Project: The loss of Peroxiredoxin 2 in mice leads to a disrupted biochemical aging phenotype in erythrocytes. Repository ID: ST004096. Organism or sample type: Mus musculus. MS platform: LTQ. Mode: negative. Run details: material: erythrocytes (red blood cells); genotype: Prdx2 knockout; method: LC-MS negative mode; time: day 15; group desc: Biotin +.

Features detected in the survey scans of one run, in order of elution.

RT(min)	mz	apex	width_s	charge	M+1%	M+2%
5.22	846.5	1.8e3	3	-	-	-
5.22	587.3	9.2e2	5	-	-	-
5.22	144.3	6.0e3	6	-	-	-
5.22	174.4	4.8e3	3	-	-	-
5.22	477.4	4.4e3	3	-	-	-
5.22	252.3	4.2e3	4	-	-	-
5.22	260.2	2.5e3	4	-	-	-
5.22	747.1	2.2e3	2	-	-	-
5.22	218.2	2.1e3	7	-	-	-
5.22	547.4	1.4e3	4	-	-	-
5.22	830.5	1.3e3	6	-	-	-
5.22	624.0	1.1e3	3	-	-	-
5.23	480.0	9.2e3	3	-	-	-
5.23	476.6	5.2e3	5	-	-	-
5.23	425.3	4.1e3	3	-	-	-
5.23	236.2	4.0e3	3	-	-	-
5.23	495.1	3.2e3	3	-	-	-
5.23	494.1	2.5e3	7	-	-	-
5.23	634.3	2.0e3	6	-	-	-
5.23	630.3	1.4e3	2	-	-	-
5.24	407.2	8.8e3	4	-	-	-
5.24	322.5	5.9e3	3	-	-	-
5.24	373.3	5.5e3	4	-	-	-
5.24	507.6	2.7e3	5	-	-	-
5.24	870.0	2.4e3	4	-	-	-
5.24	599.2	2.4e3	4	-	-	-
5.24	519.7	2.1e3	2	-	-	-
5.24	500.4	1.9e3	9	-	-	-
5.24	686.4	1.7e3	4	-	-	-
5.24	684.3	1.6e3	5	-	-	-
5.25	262.2	1.2e4	2	-	-	-
5.25	454.4	1.1e4	3	-	-	-
5.25	268.3	1.1e4	3	-	-	-
5.25	371.4	7.8e3	2	-	-	-
5.25	261.3	7.6e3	6	-	-	-
5.25	442.4	7.2e3	6	-	-	-
5.25	438.2	6.4e3	2	-	-	-
5.25	648.5	4.3e3	3	-	-	-
5.25	231.1	4.1e3	12	-	-	-
5.25	178.3	3.8e3	6	-	-	-
5.25	486.2	3.7e3	3	-	-	-
5.25	518.9	3.1e3	3	-	-	-
5.25	847.6	3.0e3	3	-	-	-
5.25	790.9	2.5e3	3	-	-	-
5.25	504.8	2.2e3	3	-	-	-
5.25	611.8	1.7e3	2	-	-	-
5.25	543.2	1.5e3	8	-	-	-
5.25	789.9	1.2e3	3	-	-	-
5.25	453.3	1.2e4	3	-	-	-
5.25	443.3	1.1e4	3	-	-	-
5.25	488.1	1.1e4	3	-	-	-
5.25	487.1	9.8e3	3	-	-	-
5.25	760.4	8.4e3	2	-	-	-
5.25	472.6	8.2e3	2	-	-	-
5.25	831.8	8.1e3	5	-	-	-
5.25	290.2	6.0e3	3	-	-	-
5.25	530.3	5.7e3	2	1	54	-
5.25	771.0	4.1e3	3	-	-	-
5.25	337.3	4.1e3	4	-	-	-
5.25	759.6	3.8e3	4	-	-	-
5.25	280.3	3.4e3	5	-	-	-
5.25	482.3	2.9e3	2	-	-	-
5.25	551.0	2.6e3	2	-	-	-
5.25	719.5	2.2e3	3	-	-	-
5.25	234.2	1.8e3	3	-	-	-
5.26	418.5	1.0e4	5	-	-	-
5.26	325.3	8.5e3	4	-	-	-
5.26	406.2	6.5e3	5	-	-	-
5.26	464.5	6.2e3	3	-	-	-
5.26	374.4	5.4e3	6	-	-	-
5.26	452.4	4.5e3	3	-	-	-
5.26	352.3	4.0e3	2	-	-	-
5.26	465.3	4.0e3	2	-	-	-
5.26	176.2	3.0e3	25	-	-	-
5.26	506.0	2.7e3	4	-	-	-
5.26	204.2	1.8e3	7	-	-	-
5.26	664.4	1.7e3	4	-	-	-
5.27	410.3	1.2e4	5	-	-	-
5.27	366.3	1.1e4	2	-	-	-
5.27	730.3	8.3e3	4	-	-	-
5.27	307.3	7.9e3	4	-	-	-
5.27	372.2	5.2e3	4	-	-	-
5.27	180.1	4.2e3	7	-	-	-
5.27	351.3	3.3e3	10	-	-	-
5.27	468.4	2.7e3	4	-	-	-
5.27	521.4	1.6e3	5	-	-	-
5.27	286.2	6.3e3	3	-	-	-
5.27	228.2	6.3e3	4	-	-	-
5.27	393.6	6.1e3	3	-	-	-
5.27	132.2	5.7e3	16	-	-	-
5.27	649.5	4.8e3	3	-	-	-
5.27	436.5	4.3e3	1	-	-	-
5.28	441.4	1.2e4	2	-	-	-
5.28	340.5	9.4e3	5	-	-	-
5.28	432.5	9.2e3	4	-	-	-
5.28	209.2	9.0e3	3	-	-	-
5.28	237.3	8.6e3	2	-	-	-
5.28	416.3	7.0e3	4	-	-	-
5.28	128.2	5.6e3	3	-	-	-
5.28	534.6	4.6e3	3	-	-	-
